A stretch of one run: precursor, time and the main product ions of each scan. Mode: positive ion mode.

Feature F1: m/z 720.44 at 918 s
339.159 [0.015]; 357.229 [0.027]; 545.345 [0.010]; 563.262 [0.166]; 580.852 [0.118]; 581.457 [0.641]; 599.306 [1.000]; 620.504 [0.019]; 684.047 [0.067]; 702.174 [0.369]

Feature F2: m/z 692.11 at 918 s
347.110 [0.202]; 455.396 [0.380]; 500.587 [0.476]; 521.300 [0.218]; 531.309 [0.248]; 559.515 [0.296]; 584.204 [0.216]; 593.429 [0.334]; 617.105 [0.251]; 634.231 [0.259]; 644.672 [0.272]; 646.565 [0.300]; 648.509 [0.339]; 655.431 [0.408]; 657.286 [0.489]; 659.516 [0.247]; 660.324 [0.446]; 661.236 [0.300]; 662.828 [0.298]; 673.406 [1.000]; 674.284 [0.628]; 678.406 [0.246]

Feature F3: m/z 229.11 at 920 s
105.011 [0.458]; 106.957 [0.100]; 107.976 [0.354]; 130.068 [0.149]; 130.931 [0.177]; 133.161 [0.094]; 140.994 [0.058]; 142.974 [0.131]; 148.981 [0.071]; 151.030 [1.000]; 159.159 [0.594]; 169.173 [0.184]; 171.159 [0.166]; 172.975 [0.603]; 175.191 [0.094]; 183.167 [0.465]; 187.089 [0.698]; 192.993 [0.086]; 201.122 [0.783]; 211.126 [0.632]; 217.278 [0.065]; 220.175 [0.290]

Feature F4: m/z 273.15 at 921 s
131.029 [0.144]; 145.072 [0.055]; 146.929 [0.071]; 157.050 [0.059]; 159.103 [0.159]; 169.167 [0.050]; 171.107 [0.101]; 185.116 [0.125]; 187.184 [0.127]; 189.043 [0.053]; 199.041 [0.158]; 209.040 [0.065]; 211.195 [0.112]; 213.196 [0.314]; 215.092 [0.079]; 217.176 [0.074]; 227.194 [0.307]; 237.234 [0.397]; 244.737 [0.051]; 255.220 [1.000]; 258.084 [0.055]; 263.882 [0.081]

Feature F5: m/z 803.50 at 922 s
309.245 [0.019]; 575.153 [0.098]; 599.467 [0.021]; 617.193 [0.058]; 619.401 [0.020]; 635.187 [0.179]; 653.203 [0.333]; 670.595 [0.035]; 671.297 [0.616]; 688.660 [0.047]; 689.311 [0.820]; 695.135 [0.109]; 707.305 [0.971]; 712.859 [0.159]; 713.600 [0.074]; 725.237 [0.538]; 731.253 [0.286]; 743.235 [0.267]; 749.167 [0.372]; 767.258 [0.692]; 784.686 [0.129]; 785.368 [1.000]

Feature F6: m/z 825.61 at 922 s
475.197 [0.014]; 531.271 [0.014]; 532.260 [0.017]; 533.335 [0.026]; 653.570 [0.016]; 694.361 [0.160]; 695.299 [0.628]; 696.372 [0.385]; 713.465 [0.124]; 714.581 [0.045]; 721.676 [0.016]; 747.607 [0.083]; 748.657 [0.031]; 765.608 [1.000]; 766.651 [0.404]; 781.631 [0.010]; 807.552 [0.215]; 808.583 [0.096]

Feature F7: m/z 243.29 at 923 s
96.954 [0.040]; 120.913 [0.049]; 139.060 [0.112]; 145.089 [0.118]; 149.958 [0.114]; 156.144 [0.216]; 179.908 [0.281]; 185.080 [0.059]; 188.944 [0.104]; 197.162 [0.215]; 199.144 [0.098]; 202.049 [0.289]; 206.901 [0.091]; 219.060 [0.106]; 225.112 [1.000]; 234.290 [0.385]

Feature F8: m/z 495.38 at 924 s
226.737 [0.018]; 267.201 [0.086]; 276.894 [0.023]; 282.251 [0.062]; 282.916 [0.076]; 286.327 [0.041]; 287.682 [0.034]; 293.345 [0.020]; 294.292 [0.046]; 299.943 [0.250]; 301.060 [0.418]; 301.841 [0.790]; 303.358 [0.039]; 307.827 [0.062]; 463.084 [1.000]; 464.179 [0.051]; 468.450 [0.019]; 476.367 [0.042]; 477.273 [0.072]; 478.511 [0.038]; 479.551 [0.029]; 486.947 [0.016]

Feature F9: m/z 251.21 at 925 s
110.953 [0.177]; 117.056 [0.091]; 121.043 [0.065]; 132.890 [0.081]; 134.941 [0.076]; 151.071 [0.065]; 153.021 [0.138]; 159.182 [0.060]; 175.141 [0.265]; 177.070 [1.000]; 183.106 [0.065]; 191.036 [0.184]; 193.106 [0.245]; 195.077 [0.423]; 204.003 [0.126]; 204.861 [0.563]; 215.176 [0.120]; 219.060 [0.101]; 223.026 [0.059]; 233.238 [0.816]; 236.294 [0.265]; 237.148 [0.122]

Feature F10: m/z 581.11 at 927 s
245.274 [0.097]; 263.180 [0.297]; 273.276 [0.224]; 337.394 [0.052]; 353.193 [0.093]; 355.111 [0.212]; 357.067 [0.042]; 369.285 [0.069]; 370.189 [0.161]; 430.363 [0.047]; 449.532 [0.066]; 469.511 [0.052]; 519.629 [0.053]; 523.163 [1.000]; 537.383 [0.104]; 545.092 [0.096]; 548.401 [0.095]; 549.344 [0.070]; 551.557 [0.047]; 562.243 [0.142]; 563.268 [0.643]; 564.338 [0.049]

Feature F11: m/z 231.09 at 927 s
80.979 [0.073]; 85.967 [0.027]; 117.100 [0.043]; 119.111 [0.156]; 125.062 [0.055]; 135.164 [0.193]; 144.939 [0.084]; 147.032 [0.281]; 149.169 [0.151]; 156.981 [0.065]; 171.147 [0.231]; 173.134 [0.097]; 175.001 [0.410]; 184.899 [0.388]; 188.186 [0.043]; 189.111 [0.387]; 195.082 [0.065]; 198.239 [0.122]; 213.233 [1.000]; 217.192 [0.083]; 219.041 [0.095]; 222.249 [0.157]

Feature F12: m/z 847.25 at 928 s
580.427 [0.012]; 619.270 [1.000]; 638.433 [0.015]; 652.441 [0.145]; 653.426 [0.039]; 669.916 [0.012]; 670.539 [0.165]; 671.497 [0.053]; 753.702 [0.012]; 754.415 [0.035]

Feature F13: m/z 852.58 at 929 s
495.026 [0.084]; 596.597 [0.086]; 623.543 [0.201]; 624.472 [1.000]; 625.427 [0.385]; 749.851 [0.111]; 776.183 [0.122]; 784.518 [0.109]; 788.246 [0.086]; 790.757 [0.088]; 792.782 [0.100]; 793.500 [0.125]; 794.295 [0.083]; 806.337 [0.117]; 807.844 [0.298]; 808.703 [0.133]; 815.867 [0.168]; 820.251 [0.110]; 833.828 [0.160]; 834.489 [0.420]; 835.304 [0.144]; 836.408 [0.237]

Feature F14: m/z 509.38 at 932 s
185.081 [0.300]; 259.011 [0.272]; 260.236 [0.048]; 280.270 [0.069]; 285.887 [0.046]; 296.970 [0.047]; 316.299 [0.108]; 337.165 [0.069]; 347.227 [1.000]; 348.276 [0.109]; 354.948 [0.070]; 439.411 [0.091]; 440.317 [0.049]; 446.987 [0.074]; 466.331 [0.053]; 473.167 [0.092]; 477.034 [0.773]; 490.335 [0.074]; 491.245 [0.358]; 492.511 [0.094]; 494.163 [0.051]; 500.575 [0.106]

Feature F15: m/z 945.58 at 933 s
505.248 [0.034]; 548.352 [0.030]; 576.293 [0.025]; 607.378 [0.053]; 702.540 [0.034]; 705.412 [0.024]; 746.456 [0.363]; 747.527 [0.126]; 762.454 [0.283]; 763.539 [0.076]; 772.436 [0.160]; 773.463 [0.072]; 790.423 [0.461]; 791.501 [0.147]; 883.597 [0.019]; 901.547 [1.000]; 902.551 [0.287]; 909.546 [0.041]; 915.664 [0.032]; 926.984 [0.043]; 927.604 [0.614]; 928.541 [0.332]

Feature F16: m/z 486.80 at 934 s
271.053 [0.234]; 314.340 [0.162]; 317.909 [0.206]; 349.332 [0.155]; 349.999 [0.418]; 351.267 [0.253]; 363.311 [0.272]; 370.757 [0.288]; 407.835 [0.158]; 425.378 [0.289]; 441.801 [0.377]; 450.544 [0.210]; 454.142 [0.224]; 455.422 [0.167]; 456.719 [0.236]; 457.413 [0.193]; 459.512 [0.376]; 468.397 [1.000]; 469.412 [0.595]; 470.466 [0.219]; 474.147 [0.167]; 475.409 [0.257]

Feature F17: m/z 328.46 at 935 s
105.004 [0.146]; 107.019 [0.222]; 108.989 [0.113]; 117.048 [0.150]; 118.889 [0.208]; 131.070 [0.246]; 133.099 [0.439]; 135.066 [0.092]; 145.038 [0.136]; 147.025 [0.096]; 157.164 [0.135]; 159.163 [0.530]; 173.174 [0.417]; 175.062 [0.313]; 177.122 [0.103]; 182.102 [1.000]; 183.148 [0.126]; 201.253 [0.421]; 219.034 [0.364]; 274.240 [0.445]; 292.160 [0.541]; 310.278 [0.244]

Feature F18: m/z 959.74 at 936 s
477.311 [0.018]; 505.363 [0.053]; 616.419 [0.045]; 621.438 [0.049]; 716.530 [0.028]; 719.427 [0.022]; 732.481 [0.027]; 760.520 [0.356]; 761.641 [0.135]; 776.600 [0.234]; 777.586 [0.086]; 786.442 [0.161]; 787.412 [0.083]; 804.379 [0.505]; 805.405 [0.125]; 871.427 [0.025]; 897.584 [0.030]; 915.546 [1.000]; 916.561 [0.451]; 941.556 [0.646]; 942.529 [0.301]; 943.555 [0.023]

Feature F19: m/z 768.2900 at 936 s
457.159 [0.068]; 475.083 [0.023]; 493.089 [0.051]; 511.107 [0.051]; 529.276 [0.364]; 549.145 [0.124]; 567.036 [0.042]; 585.138 [0.116]; 603.215 [0.170]; 621.092 [1.000]; 632.397 [0.049]; 660.194 [0.023]; 668.397 [0.031]; 678.138 [0.112]; 686.264 [0.027]; 695.677 [0.024]; 696.295 [0.157]; 704.386 [0.265]; 714.050 [0.046]; 732.296 [0.085]; 749.612 [0.049]; 750.250 [0.339]

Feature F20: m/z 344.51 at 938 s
104.949 [0.195]; 114.929 [0.279]; 116.997 [0.553]; 122.947 [1.000]; 128.967 [0.168]; 129.969 [0.220]; 131.086 [0.313]; 140.114 [0.682]; 141.042 [0.182]; 145.115 [0.443]; 155.028 [0.672]; 172.051 [0.900]; 172.981 [0.957]; 174.005 [0.103]; 190.046 [0.150]; 226.110 [0.467]; 264.147 [0.153]; 265.188 [0.648]; 266.210 [0.101]; 284.152 [0.216]; 312.169 [0.136]; 316.185 [0.187]

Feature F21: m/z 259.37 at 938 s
100.972 [0.102]; 105.081 [0.234]; 110.068 [0.136]; 124.971 [0.330]; 132.898 [0.140]; 145.159 [0.310]; 156.929 [0.165]; 158.944 [0.185]; 167.121 [0.098]; 173.206 [0.163]; 184.951 [0.114]; 188.038 [0.151]; 201.175 [0.107]; 203.054 [0.127]; 217.157 [0.170]; 218.059 [0.145]; 227.148 [0.382]; 228.867 [0.331]; 231.024 [1.000]; 232.140 [0.315]; 240.965 [0.144]; 244.266 [0.293]

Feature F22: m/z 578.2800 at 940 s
234.149 [0.028]; 244.110 [0.050]; 262.152 [0.194]; 347.229 [0.128]; 375.112 [1.000]; 464.510 [0.020]; 465.125 [0.053]

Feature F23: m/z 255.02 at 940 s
80.940 [0.156]; 95.067 [0.173]; 130.021 [0.176]; 137.039 [0.288]; 144.970 [0.265]; 153.055 [0.123]; 156.919 [0.333]; 162.192 [0.134]; 171.193 [0.515]; 184.881 [0.933]; 188.081 [1.000]; 197.147 [0.580]; 199.031 [0.400]; 202.957 [0.133]; 211.245 [0.228]; 212.242 [0.479]; 213.181 [0.484]; 223.179 [0.159]; 226.977 [0.284]; 228.244 [0.177]; 237.257 [0.919]; 238.240 [0.192]

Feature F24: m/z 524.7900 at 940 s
273.106 [0.067]; 312.368 [0.052]; 354.949 [0.063]; 385.163 [0.086]; 388.924 [0.052]; 395.827 [0.053]; 413.293 [1.000]; 414.435 [0.130]; 432.093 [0.050]; 444.447 [0.049]; 460.207 [0.242]; 480.243 [0.229]; 481.388 [0.140]; 482.558 [0.058]; 488.031 [0.156]; 489.250 [0.063]; 493.407 [0.064]; 506.396 [0.445]; 507.357 [0.213]; 508.239 [0.070]; 510.343 [0.060]; 515.469 [0.137]

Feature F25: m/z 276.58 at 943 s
91.057 [0.245]; 92.888 [0.618]; 106.951 [0.602]; 108.066 [0.167]; 135.091 [0.664]; 139.956 [0.340]; 142.126 [0.171]; 166.031 [0.260]; 169.150 [0.273]; 178.039 [0.647]; 179.114 [0.164]; 192.098 [0.368]; 194.036 [0.177]; 196.134 [0.157]; 205.996 [0.631]; 207.197 [0.177]; 220.210 [0.632]; 230.217 [0.302]; 234.202 [0.743]; 235.291 [0.172]; 240.212 [0.179]; 259.233 [1.000]

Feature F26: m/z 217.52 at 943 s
80.907 [0.270]; 104.982 [0.100]; 107.035 [0.088]; 110.979 [0.053]; 111.989 [0.149]; 118.897 [0.186]; 123.031 [0.080]; 130.041 [0.344]; 131.019 [0.088]; 134.977 [0.129]; 146.984 [0.201]; 149.131 [0.128]; 154.974 [0.083]; 157.128 [0.092]; 175.087 [0.081]; 176.065 [0.114]; 189.010 [0.166]; 190.009 [0.539]; 199.017 [1.000]; 200.090 [0.224]; 202.212 [0.115]; 203.160 [0.158]

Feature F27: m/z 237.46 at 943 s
106.975 [0.050]; 107.973 [0.048]; 118.852 [0.050]; 120.978 [0.085]; 124.988 [0.047]; 131.136 [0.056]; 146.005 [0.100]; 151.054 [0.062]; 161.065 [0.353]; 161.841 [0.063]; 167.165 [0.046]; 173.154 [0.232]; 193.210 [0.049]; 195.173 [0.064]; 200.144 [0.126]; 201.223 [1.000]; 208.222 [0.047]; 209.217 [0.177]; 210.042 [0.130]; 216.184 [0.081]; 219.004 [0.309]; 225.206 [0.131]

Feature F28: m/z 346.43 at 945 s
117.049 [0.366]; 122.941 [0.553]; 123.936 [0.616]; 124.931 [0.373]; 130.975 [0.434]; 132.030 [0.356]; 140.037 [0.500]; 141.151 [0.602]; 144.974 [0.371]; 146.082 [0.330]; 155.028 [0.515]; 155.969 [0.442]; 157.079 [0.327]; 172.047 [0.436]; 173.036 [1.000]; 174.065 [0.825]; 175.038 [0.551]; 227.145 [0.375]; 228.212 [0.438]; 265.122 [0.529]; 266.083 [0.550]; 267.322 [0.562]

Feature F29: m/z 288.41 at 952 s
87.928 [0.157]; 105.968 [1.000]; 227.168 [0.392]; 270.280 [0.125]

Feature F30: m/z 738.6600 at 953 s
296.089 [0.021]; 338.181 [0.160]; 339.297 [0.021]; 496.330 [0.136]; 497.389 [0.023]; 538.368 [1.000]; 539.369 [0.255]; 617.563 [0.011]; 720.203 [0.011]

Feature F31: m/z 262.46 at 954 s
95.025 [0.024]; 105.080 [0.046]; 142.950 [0.010]; 145.104 [1.000]; 147.096 [0.172]; 161.149 [0.047]; 163.072 [0.469]; 189.110 [0.084]; 191.180 [0.010]; 194.026 [0.115]; 206.232 [0.011]; 220.142 [0.028]; 221.236 [0.013]; 234.265 [0.043]; 244.077 [0.390]; 253.142 [0.016]

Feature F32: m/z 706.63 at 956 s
333.233 [0.024]; 350.190 [0.042]; 391.258 [0.027]; 395.308 [0.021]; 419.273 [0.310]; 420.358 [0.080]; 428.331 [0.040]; 444.315 [0.106]; 445.385 [0.031]; 462.403 [0.036]; 463.404 [0.015]; 464.369 [0.017]; 506.363 [0.250]; 507.368 [0.053]; 619.388 [0.451]; 620.451 [0.153]; 626.531 [0.019]; 628.465 [0.018]; 644.423 [0.064]; 645.444 [0.033]; 662.510 [1.000]; 663.486 [0.376]

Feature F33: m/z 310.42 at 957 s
109.860 [0.042]; 123.026 [0.036]; 126.136 [0.097]; 131.039 [0.059]; 138.093 [0.046]; 174.970 [0.084]; 191.168 [0.037]; 205.024 [0.052]; 208.213 [0.066]; 209.118 [0.064]; 219.230 [0.340]; 222.880 [0.039]; 233.210 [0.092]; 235.292 [0.155]; 250.220 [0.034]; 264.177 [0.313]; 274.210 [0.193]; 278.235 [0.185]; 280.127 [0.079]; 281.943 [0.039]; 292.284 [1.000]; 293.337 [0.070]

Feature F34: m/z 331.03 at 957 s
153.098 [0.023]; 161.046 [0.018]; 168.953 [0.034]; 170.986 [0.037]; 183.209 [0.038]; 197.102 [0.016]; 201.122 [0.017]; 213.108 [0.017]; 253.150 [0.029]; 255.161 [0.044]; 257.269 [0.025]; 258.946 [0.019]; 261.111 [0.037]; 268.200 [0.024]; 273.267 [0.033]; 275.207 [0.034]; 281.267 [0.057]; 299.207 [0.184]; 313.137 [1.000]; 314.114 [0.033]; 328.312 [0.181]; 329.053 [0.094]

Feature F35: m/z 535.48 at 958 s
185.050 [0.203]; 202.985 [1.000]; 204.003 [0.049]; 259.136 [0.776]; 293.354 [0.042]; 355.303 [0.112]; 356.409 [0.066]; 362.228 [0.131]; 373.250 [0.457]; 374.237 [0.081]; 387.159 [0.061]; 399.223 [0.043]; 435.209 [0.049]; 439.278 [0.046]; 452.556 [0.046]; 457.376 [0.060]; 471.373 [0.131]; 475.441 [0.057]; 479.211 [0.071]; 489.021 [0.057]; 503.149 [0.042]; 517.471 [0.225]

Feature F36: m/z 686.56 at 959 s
631.469 [0.011]; 649.431 [0.280]; 650.446 [0.142]; 666.865 [0.097]; 667.469 [1.000]; 668.402 [0.406]

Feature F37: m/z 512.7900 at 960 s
221.083 [0.288]; 292.313 [0.219]; 295.973 [0.273]; 317.321 [0.232]; 343.859 [0.315]; 350.217 [0.365]; 361.786 [0.393]; 377.076 [0.277]; 385.736 [0.498]; 395.155 [0.275]; 409.949 [0.440]; 418.192 [0.434]; 421.153 [0.471]; 433.059 [0.268]; 467.229 [0.552]; 475.415 [0.327]; 476.407 [0.409]; 477.159 [0.345]; 481.466 [0.303]; 494.340 [1.000]; 495.316 [0.331]; 497.930 [0.291]

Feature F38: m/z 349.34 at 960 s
151.177 [0.036]; 168.992 [0.061]; 181.152 [0.029]; 232.172 [0.149]; 252.145 [0.265]; 257.251 [0.034]; 258.149 [0.029]; 259.972 [0.044]; 267.160 [0.037]; 279.204 [0.044]; 280.223 [0.032]; 288.033 [0.032]; 295.094 [0.032]; 303.133 [0.029]; 313.148 [0.033]; 314.056 [0.040]; 317.242 [1.000]; 318.349 [0.046]; 321.389 [0.035]; 323.174 [0.026]; 331.210 [0.345]; 334.743 [0.028]

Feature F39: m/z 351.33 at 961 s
121.115 [0.045]; 135.069 [0.039]; 146.954 [0.065]; 149.116 [0.031]; 159.024 [0.028]; 161.101 [0.233]; 163.129 [0.078]; 171.203 [0.033]; 173.012 [0.048]; 175.143 [0.116]; 185.066 [0.034]; 187.141 [0.037]; 199.196 [0.039]; 213.154 [0.030]; 217.170 [0.054]; 231.136 [0.096]; 241.161 [0.489]; 259.146 [1.000]; 261.135 [0.030]; 277.129 [0.118]; 332.699 [0.028]; 333.303 [0.393]

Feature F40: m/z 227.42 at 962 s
91.013 [0.116]; 95.117 [0.116]; 98.947 [0.088]; 107.014 [0.081]; 119.059 [0.078]; 135.009 [0.068]; 149.040 [0.069]; 150.826 [0.054]; 159.057 [1.000]; 167.201 [0.122]; 172.148 [0.050]; 176.957 [0.160]; 179.034 [0.060]; 181.209 [0.171]; 183.175 [0.067]; 184.789 [0.178]; 186.218 [0.140]; 191.151 [0.381]; 196.158 [0.053]; 198.990 [0.298]; 209.118 [0.779]; 211.958 [0.070]

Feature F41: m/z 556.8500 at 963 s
299.172 [0.413]; 355.955 [0.360]; 361.730 [0.351]; 371.332 [0.195]; 382.303 [0.307]; 387.197 [0.447]; 388.329 [0.192]; 393.261 [0.283]; 419.788 [0.208]; 497.305 [0.251]; 505.842 [0.209]; 512.295 [0.449]; 521.120 [0.254]; 524.174 [0.432]; 525.380 [1.000]; 526.041 [0.298]; 528.570 [0.375]; 536.726 [0.307]; 538.449 [0.911]; 539.505 [0.896]; 542.277 [0.372]; 547.844 [0.600]

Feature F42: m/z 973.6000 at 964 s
491.314 [0.021]; 505.389 [0.064]; 616.441 [0.035]; 635.499 [0.052]; 730.546 [0.038]; 731.622 [0.016]; 733.504 [0.015]; 746.249 [0.018]; 774.497 [0.350]; 775.576 [0.101]; 790.546 [0.219]; 791.683 [0.066]; 800.492 [0.155]; 801.482 [0.050]; 818.464 [0.438]; 819.561 [0.109]; 885.587 [0.020]; 911.515 [0.018]; 929.590 [1.000]; 930.589 [0.358]; 955.555 [0.577]; 956.589 [0.228]

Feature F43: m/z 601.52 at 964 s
189.000 [0.012]; 199.014 [0.159]; 211.018 [0.018]; 228.933 [0.116]; 241.117 [0.024]; 253.049 [0.031]; 271.023 [0.891]; 272.088 [0.060]; 289.020 [0.620]; 290.080 [0.027]; 301.308 [0.022]; 345.010 [1.000]; 346.152 [0.105]; 521.345 [0.064]; 583.107 [0.081]; 584.511 [0.016]

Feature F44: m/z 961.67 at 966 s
506.426 [0.032]; 603.394 [0.028]; 622.509 [0.034]; 717.501 [0.031]; 760.479 [0.099]; 761.539 [0.326]; 762.598 [0.095]; 776.496 [0.054]; 777.599 [0.199]; 778.608 [0.070]; 787.486 [0.135]; 788.404 [0.043]; 804.667 [0.179]; 805.488 [0.471]; 806.459 [0.102]; 916.510 [1.000]; 917.566 [0.353]; 918.693 [0.048]; 930.550 [0.042]; 942.568 [0.831]; 943.572 [0.258]; 944.594 [0.052]

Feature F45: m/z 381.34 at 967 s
116.038 [0.053]; 135.018 [0.034]; 150.969 [0.063]; 152.898 [0.038]; 166.077 [0.145]; 169.020 [0.237]; 170.087 [0.087]; 173.017 [0.015]; 191.147 [0.019]; 200.073 [0.650]; 227.155 [0.018]; 232.177 [0.043]; 266.127 [0.207]; 283.719 [0.396]; 284.357 [0.741]; 298.028 [0.140]; 312.219 [0.048]; 345.281 [0.040]; 363.213 [1.000]; 364.192 [0.358]; 365.323 [0.045]; 367.310 [0.028]

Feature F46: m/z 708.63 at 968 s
419.302 [0.080]; 420.328 [0.121]; 421.317 [0.048]; 429.340 [0.018]; 444.412 [0.021]; 445.380 [0.047]; 463.388 [0.032]; 464.369 [0.027]; 465.306 [0.025]; 506.392 [0.104]; 507.415 [0.228]; 508.372 [0.072]; 509.364 [0.016]; 619.760 [0.061]; 620.481 [0.253]; 621.486 [0.102]; 622.504 [0.026]; 645.422 [0.047]; 646.461 [0.017]; 663.470 [1.000]; 664.496 [0.281]; 665.546 [0.062]

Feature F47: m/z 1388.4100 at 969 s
523.377 [0.241]; 627.541 [0.140]; 684.215 [0.289]; 704.063 [0.831]; 704.879 [0.429]; 719.021 [0.172]; 757.590 [1.000]; 781.508 [0.287]; 808.384 [0.188]; 876.768 [0.431]; 889.132 [0.426]; 974.493 [0.367]; 1060.858 [0.471]; 1113.500 [0.145]; 1115.423 [0.217]; 1136.138 [0.504]; 1225.807 [0.269]; 1307.817 [0.294]; 1312.332 [0.266]; 1352.071 [0.395]; 1355.083 [0.210]; 1370.642 [0.882]

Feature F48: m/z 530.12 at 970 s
361.920 [0.408]; 368.403 [0.130]; 408.680 [0.193]; 421.449 [0.135]; 442.512 [0.138]; 445.400 [0.145]; 459.260 [0.162]; 472.397 [0.268]; 486.160 [0.218]; 487.407 [0.440]; 489.407 [0.267]; 493.580 [0.264]; 498.155 [0.409]; 500.809 [0.398]; 502.041 [0.381]; 503.114 [0.257]; 506.578 [0.191]; 511.281 [1.000]; 512.395 [0.873]; 516.305 [0.312]; 520.774 [0.578]; 521.470 [0.396]

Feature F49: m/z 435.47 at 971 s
303.288 [0.021]; 304.316 [0.018]; 306.166 [0.151]; 307.144 [0.027]; 319.294 [0.043]; 320.324 [0.038]; 337.214 [1.000]; 338.214 [0.349]; 339.355 [0.046]; 385.208 [0.029]; 389.244 [0.046]; 401.360 [0.133]; 403.261 [0.821]; 404.234 [0.179]; 405.346 [0.035]; 411.502 [0.015]; 417.250 [0.477]; 418.354 [0.116]

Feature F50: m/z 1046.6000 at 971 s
522.306 [0.073]; 568.096 [0.026]; 684.498 [0.074]; 685.556 [0.029]; 703.374 [0.481]; 704.142 [1.000]; 705.131 [0.334]; 722.315 [0.090]; 741.791 [0.016]; 762.091 [0.055]; 798.771 [0.024]; 802.366 [0.019]; 881.141 [0.056]; 886.630 [0.015]; 905.416 [0.018]; 966.210 [0.038]; 974.512 [0.024]; 987.338 [0.016]; 1002.562 [0.019]; 1015.129 [0.046]; 1027.738 [0.017]; 1028.738 [0.019]

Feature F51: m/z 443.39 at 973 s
371.324 [0.011]; 399.204 [1.000]; 400.323 [0.348]; 413.228 [0.140]; 414.192 [0.039]; 415.253 [0.044]; 416.376 [0.017]; 425.192 [0.022]; 427.405 [0.013]

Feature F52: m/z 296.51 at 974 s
107.011 [0.161]; 109.043 [0.167]; 135.157 [0.292]; 143.030 [0.105]; 161.189 [0.274]; 166.117 [0.475]; 168.826 [0.523]; 192.167 [0.314]; 202.830 [0.250]; 213.935 [0.173]; 227.218 [0.538]; 232.283 [0.112]; 237.001 [0.118]; 239.944 [0.109]; 253.066 [0.177]; 260.808 [0.131]; 264.162 [0.266]; 268.244 [0.165]; 270.257 [0.305]; 276.768 [0.309]; 278.249 [1.000]; 279.332 [0.634]

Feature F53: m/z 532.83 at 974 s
218.915 [0.020]; 267.251 [0.032]; 276.236 [1.000]; 277.225 [0.042]; 283.301 [0.012]; 292.866 [0.029]; 313.248 [0.015]; 315.184 [0.124]; 316.381 [0.031]; 357.174 [0.014]; 358.057 [0.010]; 389.168 [0.027]; 394.297 [0.045]; 419.189 [0.017]; 451.378 [0.489]; 452.404 [0.041]; 463.215 [0.016]; 472.274 [0.011]; 495.049 [0.031]; 514.609 [0.011]; 515.454 [0.011]; 523.429 [0.033]

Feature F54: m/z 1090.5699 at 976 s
388.120 [0.055]; 422.269 [0.046]; 512.461 [0.065]; 527.323 [0.043]; 578.769 [0.106]; 579.544 [0.073]; 595.992 [0.089]; 597.461 [0.045]; 598.067 [0.087]; 601.296 [1.000]; 602.330 [0.422]; 647.115 [0.059]; 704.765 [0.094]; 828.698 [0.075]; 897.843 [0.080]; 930.541 [0.056]; 994.556 [0.107]; 1044.287 [0.056]; 1057.497 [0.057]; 1059.549 [0.044]; 1072.850 [0.070]; 1073.505 [0.049]

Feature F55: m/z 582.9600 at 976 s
265.165 [0.435]; 282.914 [0.151]; 339.276 [0.498]; 343.101 [0.171]; 353.185 [0.311]; 354.236 [1.000]; 355.309 [0.392]; 356.422 [0.193]; 357.146 [0.604]; 419.867 [0.103]; 491.356 [0.143]; 506.999 [0.144]; 536.031 [0.255]; 537.301 [0.310]; 541.376 [0.112]; 546.136 [0.123]; 550.601 [0.099]; 551.391 [0.162]; 555.182 [0.200]; 564.260 [0.940]; 565.314 [0.723]; 569.560 [0.110]

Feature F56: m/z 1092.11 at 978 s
340.779 [0.101]; 365.980 [0.079]; 487.539 [0.150]; 490.493 [0.072]; 561.740 [0.147]; 579.140 [1.000]; 580.057 [0.277]; 586.223 [0.078]; 596.226 [0.929]; 597.045 [0.116]; 597.871 [0.162]; 599.207 [0.454]; 600.352 [0.314]; 601.357 [0.216]; 602.620 [0.122]; 660.647 [0.082]; 696.121 [0.225]; 904.799 [0.094]; 1010.063 [0.232]; 1032.712 [0.097]; 1037.609 [0.107]; 1074.443 [0.376]

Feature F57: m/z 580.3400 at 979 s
231.035 [0.014]; 249.062 [0.047]; 341.083 [0.156]; 342.145 [0.024]; 353.231 [1.000]; 354.220 [0.243]; 481.357 [0.013]; 525.131 [0.014]; 561.174 [0.556]; 562.171 [0.166]

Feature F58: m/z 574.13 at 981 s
261.174 [0.112]; 306.346 [0.229]; 310.985 [0.144]; 331.245 [0.364]; 365.272 [0.174]; 375.409 [0.156]; 443.029 [0.184]; 459.669 [0.144]; 470.485 [0.124]; 478.408 [0.199]; 513.403 [0.133]; 518.520 [0.125]; 527.593 [0.114]; 537.397 [0.149]; 539.267 [0.190]; 541.493 [0.516]; 543.177 [1.000]; 546.225 [0.144]; 555.239 [0.227]; 556.210 [0.665]; 556.969 [0.535]; 558.184 [0.169]

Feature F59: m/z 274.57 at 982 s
81.084 [0.046]; 82.881 [0.352]; 84.928 [1.000]; 94.961 [0.089]; 96.951 [0.225]; 97.967 [0.051]; 148.155 [0.055]; 166.103 [0.047]; 188.070 [0.082]; 192.025 [0.100]; 200.125 [0.139]; 204.143 [0.072]; 205.988 [0.061]; 206.841 [0.056]; 229.148 [0.065]; 233.282 [0.062]; 238.238 [0.063]; 245.239 [0.061]; 256.135 [0.122]; 257.214 [0.078]; 265.963 [0.060]; 272.107 [0.049]

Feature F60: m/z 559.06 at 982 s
195.117 [0.182]; 245.220 [0.281]; 263.111 [0.220]; 274.826 [0.182]; 301.320 [0.406]; 324.195 [0.305]; 359.054 [0.229]; 389.203 [0.214]; 394.053 [0.291]; 422.252 [0.351]; 430.319 [0.408]; 435.433 [0.230]; 437.532 [0.211]; 450.363 [0.542]; 455.691 [0.232]; 515.222 [1.000]; 520.323 [0.256]; 526.482 [0.696]; 540.471 [0.776]; 541.340 [0.918]; 542.833 [0.330]; 549.652 [0.460]

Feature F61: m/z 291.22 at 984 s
133.033 [0.034]; 135.043 [0.076]; 137.106 [0.176]; 147.186 [0.035]; 149.116 [0.120]; 156.946 [0.034]; 159.033 [0.099]; 161.132 [0.083]; 163.089 [0.054]; 171.160 [0.047]; 175.172 [0.125]; 177.104 [0.182]; 181.171 [0.033]; 185.035 [0.056]; 189.095 [0.095]; 213.156 [0.057]; 227.108 [0.125]; 231.205 [0.037]; 237.095 [0.084]; 245.192 [0.056]; 255.167 [0.350]; 273.086 [1.000]

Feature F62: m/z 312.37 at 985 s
90.928 [0.194]; 104.996 [0.153]; 107.916 [0.111]; 133.019 [0.223]; 139.986 [0.147]; 142.070 [0.090]; 156.113 [0.066]; 165.978 [0.085]; 166.958 [0.066]; 178.046 [0.124]; 180.096 [0.054]; 192.088 [0.058]; 206.089 [0.050]; 232.064 [0.204]; 234.118 [0.056]; 266.259 [0.117]; 270.123 [0.459]; 271.120 [0.055]; 274.149 [1.000]; 275.254 [0.205]; 276.166 [0.232]; 284.218 [0.064]

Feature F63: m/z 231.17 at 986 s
107.060 [0.781]; 128.948 [0.385]; 133.134 [0.254]; 135.100 [0.299]; 138.946 [0.284]; 141.154 [0.204]; 148.807 [0.224]; 157.050 [0.529]; 159.055 [0.520]; 160.000 [0.489]; 161.119 [0.865]; 171.074 [0.974]; 176.124 [0.694]; 185.153 [1.000]; 187.132 [0.358]; 189.194 [0.284]; 190.224 [0.245]; 195.007 [0.417]; 201.955 [0.433]; 203.181 [0.330]; 214.239 [0.296]; 221.987 [0.231]

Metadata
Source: Hyalidium penicilliforme
Acquired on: LTQ Advantage Max spectrometer
Sample: method: LTQ Advantage Max
Data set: Cyanobacteria, Hyalidium penicilliforme
